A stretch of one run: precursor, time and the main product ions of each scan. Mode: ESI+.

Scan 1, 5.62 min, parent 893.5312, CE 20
481.1746 7
555.2188 67
556.2245 29
557.2116 10
614.2312 100
615.2332 90
616.2376 36
617.2338 12
893.5364 9

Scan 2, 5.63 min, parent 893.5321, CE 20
341.0103 4
481.1740 5
555.2123 59
556.2192 29
557.2200 14
614.2343 100
615.2365 81
616.2366 41
617.2250 17
893.5314 31

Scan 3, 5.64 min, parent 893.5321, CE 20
481.1817 6
555.2014 13
555.2303 31
556.2224 22
557.2113 10
614.2275 100
615.2375 76
616.2364 43
617.2439 10
893.5344 20

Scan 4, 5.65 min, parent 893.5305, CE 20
555.1699 5
555.2208 38
556.2222 16
557.2310 8
583.2141 4
588.2548 6
614.2347 98
615.2392 100
616.2188 16
616.2403 35
617.2336 12
617.2708 6
834.5082 6
893.5306 27

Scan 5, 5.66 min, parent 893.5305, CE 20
481.1929 7
555.1799 5
555.2220 52
556.2152 17
557.2366 7
583.1950 6
583.2298 4
614.2172 42
614.2392 100
615.2361 82
616.2418 43
616.6010 6
617.2188 5
617.2488 9
893.5356 31

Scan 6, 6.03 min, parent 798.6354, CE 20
107.0870 25
109.1003 25
119.0840 34
121.1054 44
123.1156 25
135.1160 20
149.1331 81
151.0648 100
151.0814 72
152.0827 21
175.1084 27
175.1466 44
187.1476 41
191.1022 21
201.1604 26
203.1768 36
217.1184 38
229.1266 22

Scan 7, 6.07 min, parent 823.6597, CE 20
107.0795 14
109.0982 29
121.1025 56
123.1152 22
123.1199 46
203.1849 25
206.0432 15
208.0534 20
222.0532 53
222.0621 100
223.0613 20
232.0872 22
244.0361 15
260.1100 33
451.2764 46
579.3447 18
633.4523 15
748.6050 16

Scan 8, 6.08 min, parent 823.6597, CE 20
107.0908 11
109.1059 18
121.0980 15
123.1198 11
124.1078 8
137.1285 12
147.1144 19
149.1333 22
151.0708 9
206.0657 8
222.0583 100
223.0637 21
265.2542 8
346.1924 9
464.3026 12
804.5813 12
804.6059 29
805.5789 43

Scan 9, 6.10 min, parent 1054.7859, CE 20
121.1057 9
259.2069 11
261.2241 30
262.2272 11
263.2248 13
301.1589 11
335.2557 100
336.2581 22
337.2702 41
369.2505 9
371.2541 19
423.2635 14
597.4818 10
613.4719 32
615.4858 62
616.4818 11
1020.7677 13
1054.7959 49

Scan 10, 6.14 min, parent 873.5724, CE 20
533.2525 49
534.2552 44
535.2554 10
592.2620 27
593.2704 100
594.2739 82
595.2802 17
871.5676 70
873.5737 79

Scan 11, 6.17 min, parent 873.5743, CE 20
533.2531 54
534.2546 46
535.2653 9
592.2645 29
593.2703 100
594.2746 77
595.2782 17
871.5696 69
873.5724 80

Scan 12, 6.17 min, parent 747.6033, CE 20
109.1043 9
121.1024 8
135.1162 10
149.1300 19
151.0747 50
161.1303 16
163.1468 8
173.1283 8
175.1480 6
177.0895 6
177.1566 7
189.0904 9
189.1664 8
203.1019 10
213.1654 7
217.1198 7
241.1799 6
747.6068 100

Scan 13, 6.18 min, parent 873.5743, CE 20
533.2547 54
534.2227 7
534.2565 45
535.2414 4
592.2689 25
593.2715 100
594.2771 76
595.2585 6
595.2841 10
871.5715 63
873.5749 82

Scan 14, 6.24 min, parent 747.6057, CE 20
109.1003 33
119.0803 20
121.1047 28
145.1040 19
149.1370 27
151.0714 100
151.0868 28
159.1186 27
161.1313 30
187.1469 27
189.0820 29
193.1249 58
203.1067 22
215.1841 16
219.2061 23
257.1473 17
405.3453 16
540.2626 19

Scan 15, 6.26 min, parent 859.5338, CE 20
109.1006 2
121.0974 3
135.1192 3
161.1355 3
187.1401 3
203.1831 3
235.2433 3
331.2677 2
355.3338 2
387.2161 3
397.3821 39
398.3840 16
399.3946 2
747.9130 3
844.9113 9
857.5346 9
857.5732 2
859.5313 100

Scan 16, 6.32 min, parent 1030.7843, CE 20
121.0993 9
213.1514 14
239.2322 23
261.2213 9
277.2037 10
313.2827 8
335.2578 100
336.2545 18
337.2727 14
383.2617 16
401.2861 38
543.4002 10
595.4636 10
595.4918 7
613.4875 53
614.4863 12
996.7564 7
1030.7977 33

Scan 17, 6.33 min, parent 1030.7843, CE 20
149.1317 12
160.1086 22
243.2043 9
261.2123 26
261.2277 13
313.2686 9
335.2572 100
336.2541 10
337.2719 10
383.2820 14
400.3118 23
401.2895 44
402.2904 17
595.4685 15
596.4528 10
596.4990 10
613.4839 56
614.4749 12

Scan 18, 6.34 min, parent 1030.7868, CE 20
145.0491 8
239.2278 11
239.2384 14
261.2217 14
313.2693 6
335.2528 100
336.2332 6
336.2521 7
336.2701 6
383.2785 15
384.2849 6
385.2728 10
401.2873 29
595.4686 29
613.4655 26
613.4961 12
614.5052 11
1030.7914 37

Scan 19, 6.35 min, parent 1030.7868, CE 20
109.1051 9
239.2312 8
261.2178 12
331.2092 9
335.2575 100
336.2589 20
337.2800 8
347.2162 11
383.2525 6
383.2804 6
401.2678 12
401.2882 22
402.2861 7
595.4797 16
613.4788 24
614.4916 6
995.7798 8
1030.8007 42

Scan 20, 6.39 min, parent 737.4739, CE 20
191.9700 2
193.9694 3
204.9727 2
242.0201 2
244.0312 4
244.0447 3
246.0385 4
246.0477 1
260.0235 1
260.0365 3
262.0340 5
311.0739 1
312.1017 2
314.1183 2
397.1557 1
465.2080 7
475.4062 2
737.4771 100

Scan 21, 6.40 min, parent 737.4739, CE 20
175.9696 1
191.9659 2
244.0249 4
244.0419 4
246.0348 4
260.0168 1
262.0309 3
277.2110 2
312.1076 2
314.0890 3
314.1115 2
328.0798 2
330.0854 1
707.4508 1
720.4694 2
721.4753 3
735.4689 1
737.4700 100

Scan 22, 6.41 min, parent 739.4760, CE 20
191.9770 1
194.9647 1
203.0664 1
221.1632 1
244.0394 6
246.0375 10
247.0287 2
262.0308 2
262.0469 5
312.1101 11
314.0903 2
314.1102 2
572.6203 2
720.4860 1
721.4498 5
721.4936 3
737.4683 14
739.4773 100

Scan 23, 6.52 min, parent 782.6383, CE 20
109.0993 19
121.0987 21
123.1159 21
135.1140 34
137.1299 37
145.1026 18
149.1300 37
151.0616 15
151.0816 100
163.1423 23
171.1147 13
175.1503 20
187.1471 13
191.1124 17
191.1801 29
215.1798 14
265.1276 14
327.3022 13

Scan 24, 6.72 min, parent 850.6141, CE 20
109.1025 5
123.1127 17
135.1143 4
137.1345 4
149.1322 10
218.0243 5
250.0498 100
306.1038 11
311.0925 11
374.1867 6
410.2089 5
442.2516 7
509.3234 7
522.2969 6
807.5234 5
850.6247 25

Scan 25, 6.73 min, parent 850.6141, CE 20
123.1148 7
137.1336 11
149.1377 6
250.0532 100
251.0573 16
252.0567 5
271.2378 8
273.2608 12
374.1652 11
382.8391 6
428.2294 9
442.2448 6
477.2885 6
496.2918 10
590.3655 7
646.4137 7
715.5150 6
850.6166 17

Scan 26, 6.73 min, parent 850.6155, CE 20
107.0821 6
109.0977 15
121.1001 7
121.1065 7
133.1040 7
149.1380 16
161.1278 5
189.1747 6
191.1744 6
250.0531 100
251.0562 22
252.0438 8
274.0901 8
306.1053 9
496.2680 6
497.2968 9
510.3120 10
850.6119 33

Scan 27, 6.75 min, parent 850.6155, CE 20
121.1024 5
149.1322 13
220.0432 9
250.0554 100
251.0503 12
252.0455 7
252.0640 7
286.0961 14
299.2620 7
306.1187 7
312.1433 5
410.2061 6
496.2926 6
500.2902 46
510.3222 9
536.3329 5
648.3532 6
850.6030 26

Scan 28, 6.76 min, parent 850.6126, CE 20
109.1026 11
121.0995 5
123.1154 11
147.1165 10
149.1259 10
149.1338 4
164.1665 4
189.1317 4
218.0416 14
220.0445 13
250.0514 100
251.0509 30
306.1100 5
442.2138 4
566.3521 5
632.4177 5
850.6119 13

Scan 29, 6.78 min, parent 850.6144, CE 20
109.1004 15
121.1000 7
123.1217 7
135.0677 7
149.1329 9
161.1340 7
229.1949 8
250.0498 100
251.0581 18
340.1310 7
374.1837 7
444.2252 11
510.3174 8
522.2685 27
555.4142 12
700.4850 7
813.7549 12
850.6158 50

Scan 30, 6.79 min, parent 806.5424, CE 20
193.9664 2
244.0377 23
244.0576 3
245.0274 2
246.0172 4
246.0357 16
262.0407 3
311.0854 3
311.1031 2
312.0878 2
312.1025 7
313.1066 3
314.0818 5
381.1543 4
788.5381 4
789.5075 7
803.5269 4
806.5511 100

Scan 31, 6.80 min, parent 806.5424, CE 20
191.9735 3
192.1806 3
242.0151 4
244.0373 13
246.0369 13
247.0277 3
260.0268 5
260.0459 2
262.0335 3
312.0970 8
314.0960 2
314.1167 2
380.1649 3
395.1434 2
787.5262 3
789.5270 8
789.5719 2
806.5446 100

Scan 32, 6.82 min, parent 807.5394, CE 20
175.9729 1
177.9637 1
244.0409 4
245.0405 1
246.0395 6
312.1041 2
314.1039 4
366.0838 3
380.1715 1
381.1655 3
450.2216 1
788.4954 2
789.4971 1
789.5488 1
805.4086 3
805.5328 12
805.5916 1
807.5374 100

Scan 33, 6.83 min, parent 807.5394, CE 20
193.9658 1
206.1987 1
244.0414 2
246.0139 3
246.0362 10
247.0308 1
312.1045 1
314.0945 1
314.1072 1
397.1489 1
622.4951 1
788.4806 1
788.5729 1
789.5331 1
790.5434 2
805.5173 7
805.5612 6
807.5380 100

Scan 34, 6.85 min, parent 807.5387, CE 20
147.1137 1
177.9816 1
244.0265 3
244.0420 4
246.0339 3
246.0470 2
260.0299 1
262.0161 1
314.0982 5
355.1346 1
556.4221 1
789.5136 3
789.5499 2
790.5014 1
805.4869 1
805.5347 5
805.5666 4
807.5367 100

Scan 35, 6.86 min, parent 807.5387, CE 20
137.0940 1
175.9735 1
244.0283 2
244.0381 1
245.0355 1
246.0362 7
247.0401 1
311.0775 1
312.0987 2
314.1017 2
788.5266 1
789.5128 1
789.5657 1
790.5217 1
805.4993 3
805.5357 10
805.5969 1
807.5394 100

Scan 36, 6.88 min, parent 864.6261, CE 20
107.0880 5
135.1175 6
137.1314 7
182.0663 6
206.0664 6
260.1116 5
264.0669 88
265.0682 15
265.0846 6
266.0681 19
266.0833 100
267.0871 14
268.0835 8
278.0818 5
320.1179 5
388.1972 9
568.4557 6
864.6348 30

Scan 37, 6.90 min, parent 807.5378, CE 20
120.0834 2
191.9711 2
244.0380 5
245.0311 2
246.0361 4
248.0566 2
314.1017 4
315.1122 2
381.1660 2
395.3535 2
709.4009 1
782.2780 1
788.5202 4
789.5101 2
792.0152 1
805.5380 7
805.6628 1
807.5320 100

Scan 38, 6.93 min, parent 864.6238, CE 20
123.1139 7
149.1331 7
163.8101 7
222.1024 10
264.0681 92
265.0752 16
266.0824 100
267.0840 11
269.0798 9
305.0962 7
319.1096 9
320.1252 10
454.2419 7
456.2589 7
592.3708 6
628.4099 13
668.4457 9
864.6226 32

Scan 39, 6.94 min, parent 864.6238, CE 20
121.0997 5
203.1706 5
205.0410 7
206.0594 6
232.0450 8
264.0677 100
265.0789 9
266.0822 71
267.0793 12
267.0957 5
320.1234 11
321.1148 5
332.1304 6
396.3659 5
400.1947 5
456.2514 7
457.2703 5
864.6270 30

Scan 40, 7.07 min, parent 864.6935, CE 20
109.1063 14
135.1182 10
169.1269 10
261.2209 19
521.4394 9
567.4458 17
569.4514 100
570.4614 40
595.4540 11
595.4792 20
596.4768 9
597.4725 15
597.4968 10
598.4834 16
847.6797 36
848.6992 12
854.8299 10
864.6885 32

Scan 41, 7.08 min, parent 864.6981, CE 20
123.1204 29
215.1873 15
235.2018 16
261.2222 16
567.3993 23
567.4402 20
568.4411 22
569.4329 40
569.4645 100
570.4482 51
595.4636 18
595.4802 29
596.4631 18
597.4501 14
597.4922 48
847.6523 16
848.6823 20
864.6978 63

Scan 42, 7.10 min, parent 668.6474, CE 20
100.0808 26
105.0691 37
107.0825 50
107.0951 25
111.0775 28
114.1007 25
169.1215 56
170.1582 49
171.1258 21
251.8571 22
309.2657 34
335.2506 100
356.0246 53
464.5267 37
465.5118 43
465.5329 46
466.5310 20
555.4184 39

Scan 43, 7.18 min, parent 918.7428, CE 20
123.1156 71
134.1139 64
161.0907 64
173.1295 75
218.8125 71
295.8851 64
337.2392 64
591.1683 100
597.4529 75
626.5737 64

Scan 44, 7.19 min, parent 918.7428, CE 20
144.1404 14
151.8549 10
163.1527 7
169.1321 16
189.1720 13
191.1178 7
221.0851 10
545.5367 6
595.4734 7
727.4794 9
918.7394 100

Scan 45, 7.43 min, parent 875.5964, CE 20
120.8364 1
244.0322 2
244.0465 1
246.0307 2
262.0248 3
312.0893 1
313.0979 1
314.1030 2
323.2869 2
370.2702 1
382.1647 2
453.8175 2
597.5002 1
642.5410 5
855.5457 1
858.5966 1
873.5616 14
875.5992 100

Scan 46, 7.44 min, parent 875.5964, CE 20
244.0357 2
245.0276 1
246.0263 2
246.0427 2
261.0322 1
262.0041 1
262.0302 1
312.0874 1
313.0922 1
314.0985 2
380.1550 1
613.5064 1
737.6163 1
856.6083 1
857.5926 3
873.5532 4
873.6047 10
875.5948 100

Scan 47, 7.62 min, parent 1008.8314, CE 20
109.0992 59
133.0949 37
149.1308 34
151.0771 72
161.1315 29
175.1084 36
189.0854 45
191.1087 37
205.1215 40
217.1219 23
229.1088 98
229.1887 37
241.1269 23
307.3412 54
485.3343 24
745.5681 82
745.5939 69
746.5783 100

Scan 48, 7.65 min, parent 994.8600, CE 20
109.0980 28
121.0990 24
123.1146 24
133.1005 22
135.0756 32
147.1212 25
149.1302 31
151.0741 77
153.0925 100
163.1537 23
187.1310 18
191.1761 46
215.1717 19
243.2160 33
361.2582 22
361.2846 28
959.8546 26
977.8408 31

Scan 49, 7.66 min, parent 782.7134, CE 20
107.0836 56
109.0935 36
109.0995 82
119.0842 33
121.0980 45
123.1127 60
123.1209 33
135.1145 69
137.1314 45
145.0999 45
147.1165 42
149.1317 100
161.1307 48
163.1463 53
189.1633 42
191.1826 30
203.1806 34
217.1951 31

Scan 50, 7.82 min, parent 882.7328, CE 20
109.1004 7
121.0970 5
123.1159 7
135.1165 8
147.1157 7
149.1299 14
149.1357 6
197.0794 100
198.0811 20
199.0834 6
585.4852 15
587.4828 18
587.5121 13
588.5164 10
597.4589 7
597.4886 8
864.6935 4
868.2746 4

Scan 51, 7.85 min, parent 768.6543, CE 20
107.0843 20
109.1000 37
121.0992 26
123.1152 32
133.0990 10
135.1153 23
137.1306 15
147.1155 14
149.1314 37
151.0738 100
152.0760 27
161.1306 12
163.1467 18
175.1458 10
177.1625 17
189.1630 11
191.1043 17
203.1046 10

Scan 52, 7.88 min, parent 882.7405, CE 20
161.1313 14
173.1274 10
197.0773 25
261.2115 8
261.2243 13
586.4874 7
587.5046 100
588.4965 32
589.5010 15
595.4759 40
596.4560 13
596.4777 8
597.4792 33
727.5828 9
865.7308 21
866.7205 8
867.7209 7
882.7502 20

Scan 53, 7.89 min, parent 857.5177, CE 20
152.0744 1
244.0362 2
245.0482 1
246.0372 7
269.2736 1
311.0164 1
312.0097 1
312.0945 2
314.0983 1
378.0711 1
380.0781 2
461.1486 1
519.2069 3
557.4456 1
597.4944 1
842.4853 1
855.5205 13
857.5206 100

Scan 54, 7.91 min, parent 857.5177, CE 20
175.9761 1
203.1128 1
244.0369 1
244.0472 1
246.0235 1
246.0376 3
312.0029 3
312.1015 1
314.0494 1
314.1021 2
365.1128 1
380.0803 1
380.1525 1
463.2212 1
586.4712 1
855.5081 8
855.5437 5
857.5195 100

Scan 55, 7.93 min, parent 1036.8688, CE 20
107.0824 21
109.1039 30
133.0980 23
149.1345 22
151.0736 100
159.1160 30
161.1290 41
173.1304 21
177.1474 20
187.1445 23
189.0800 42
201.1593 21
229.1186 55
245.2204 33
581.2234 24
633.5512 74
745.5926 95
746.6005 35

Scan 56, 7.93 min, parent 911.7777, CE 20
108.0830 22
147.9772 16
149.1316 19
160.1180 15
173.1326 31
185.1299 16
204.1883 16
215.1791 36
217.1924 28
236.1685 15
292.9306 15
308.9495 18
573.4709 17
595.4521 15
595.4822 15
597.5274 34
614.5432 100
615.5217 41

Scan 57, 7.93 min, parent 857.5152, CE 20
244.0501 15
246.0269 8
246.0416 42
310.0921 8
312.0128 8
314.0876 8
314.1091 19
380.0772 8
445.1453 10
512.4863 14
562.4785 9
562.5030 13
597.5013 12
603.4820 15
608.0860 8
855.4807 41
855.5052 100
855.7418 11

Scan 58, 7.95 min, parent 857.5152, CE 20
161.0828 2
203.0312 2
264.7672 2
312.0169 5
378.0883 2
379.0632 2
402.3152 2
561.4590 4
571.4661 2
575.4879 2
599.4996 3
630.4031 6
672.5970 3
718.4915 3
720.4537 2
841.7764 2
855.5032 20
857.5188 100

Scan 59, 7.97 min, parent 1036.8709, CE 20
109.0957 30
123.1147 11
147.1146 22
149.1355 19
151.0747 100
166.1539 21
175.1443 10
189.1647 20
191.1069 16
202.1644 16
227.1749 17
229.1948 10
258.1514 15
269.2298 12
310.2602 11
311.2638 11
745.6086 86
746.5797 22

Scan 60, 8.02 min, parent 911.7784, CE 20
107.0935 16
109.0963 14
145.0892 13
147.1016 19
203.1788 40
284.2529 14
337.2873 20
572.1736 25
581.4359 13
581.4633 14
595.4951 14
596.4866 20
614.5399 14
616.5212 41
630.2310 26
700.3775 33
909.8651 17
911.7896 100

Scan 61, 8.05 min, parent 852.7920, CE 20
107.0838 46
109.0997 98
119.0843 27
121.1000 95
123.1156 55
135.1155 62
137.1304 34
147.1147 33
149.1301 100
159.1161 23
161.1302 45
163.1455 64
175.1468 23
177.1620 26
189.1625 52
191.1770 29
203.1778 37
217.1926 31

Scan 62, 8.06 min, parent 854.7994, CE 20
107.0835 45
109.1002 100
119.0835 33
121.1004 87
123.1153 48
135.1150 61
137.1300 42
145.0977 18
147.1152 34
149.1311 81
161.1299 41
163.1467 54
177.1617 24
189.1615 56
191.1765 44
203.1782 30
204.1778 18
217.1948 24

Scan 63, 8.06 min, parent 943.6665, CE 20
244.0359 3
246.0357 1
941.6428 11
941.6755 24
943.6697 100

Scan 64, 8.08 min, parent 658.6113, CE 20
111.1137 8
135.0796 7
149.0941 100
151.1108 5
153.0897 14
165.0886 44
166.0905 6
167.1046 21
363.2863 5
375.2882 34
376.2958 9
431.3717 12
431.3924 22
433.3961 9
641.5320 6
641.5851 62
642.5825 26
643.6008 6

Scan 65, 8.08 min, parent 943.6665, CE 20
173.1321 1
185.1382 3
244.0377 1
246.0535 1
314.1031 2
919.3953 1
925.8235 1
941.6680 26
943.6624 100

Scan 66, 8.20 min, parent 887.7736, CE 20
105.0679 28
119.0826 47
119.0944 32
121.0994 27
270.2422 33
524.4355 32
563.7362 33
588.5220 64
589.4982 88
590.5019 100
591.5071 63
591.5377 40
598.4697 51
609.2585 76
611.2517 71
869.7373 27
870.6940 27
887.7716 91

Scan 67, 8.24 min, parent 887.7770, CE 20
109.1019 33
182.2336 21
184.0752 48
203.0410 83
341.3007 19
361.3156 29
374.2873 25
409.3703 40
579.6376 22
588.5049 25
589.5528 21
595.4774 28
599.4834 28
601.4981 35
607.2316 39
610.2717 34
885.6997 98
887.7859 100

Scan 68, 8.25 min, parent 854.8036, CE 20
107.0817 27
109.0999 46
110.1009 32
123.1150 44
129.1601 36
135.1183 39
137.1302 47
143.1405 47
149.1288 28
161.1278 36
163.1463 34
177.1554 100
260.2339 24
306.2865 44
422.3735 52
599.5135 46
838.5255 25
854.8113 30

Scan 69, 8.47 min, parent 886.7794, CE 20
109.1044 17
243.2093 10
261.2174 20
317.2471 9
573.4779 10
575.4967 13
587.4930 22
588.4811 11
589.5255 59
590.4883 9
590.5222 39
591.5197 50
591.5527 17
592.5334 20
599.5024 100
600.5043 58
869.7451 28
886.7723 52

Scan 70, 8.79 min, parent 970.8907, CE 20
109.1054 41
121.1001 42
123.1232 31
137.1341 28
145.1049 25
147.1153 38
149.1301 28
161.1370 29
163.1518 70
175.1503 29
177.1615 45
189.1599 36
203.1881 41
217.1934 100
271.2393 40
435.3977 37
679.6219 85
681.6194 28

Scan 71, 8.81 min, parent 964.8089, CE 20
107.0842 18
109.1019 34
121.0950 63
135.1148 29
149.1339 26
151.0748 100
161.1317 31
177.1615 19
187.1478 24
189.1547 24
189.1664 28
201.1640 23
203.1708 19
229.1185 33
243.2053 22
365.3333 18
747.6063 58
748.6036 31

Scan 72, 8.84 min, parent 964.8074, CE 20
107.0873 18
109.1006 24
121.1031 17
123.1155 14
137.1351 14
149.1346 44
151.0723 100
151.0815 35
161.1326 11
163.1500 14
189.0826 15
191.1059 25
229.1280 12
230.1362 13
691.5573 12
747.5771 14
747.6065 38
748.6013 46

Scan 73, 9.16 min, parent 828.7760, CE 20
109.0984 22
111.1164 14
123.1201 8
133.1043 5
151.1467 5
239.2182 7
239.2373 21
277.2952 15
318.2564 9
533.5268 100
534.5070 16
534.5402 44
535.5343 11
555.5002 5
746.6478 5
747.6843 10

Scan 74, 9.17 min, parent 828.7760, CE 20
109.1005 18
111.1140 5
123.1127 4
123.1199 5
125.1295 4
151.1488 7
239.2422 8
277.2914 9
533.5322 100
534.5253 33
535.5378 5
555.5013 8

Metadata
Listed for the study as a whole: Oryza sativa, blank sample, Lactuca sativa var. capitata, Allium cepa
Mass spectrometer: Waters Xevo G2 Q-Tof
Sample: tissue: leaf; organism: Laurus nobilis
Title: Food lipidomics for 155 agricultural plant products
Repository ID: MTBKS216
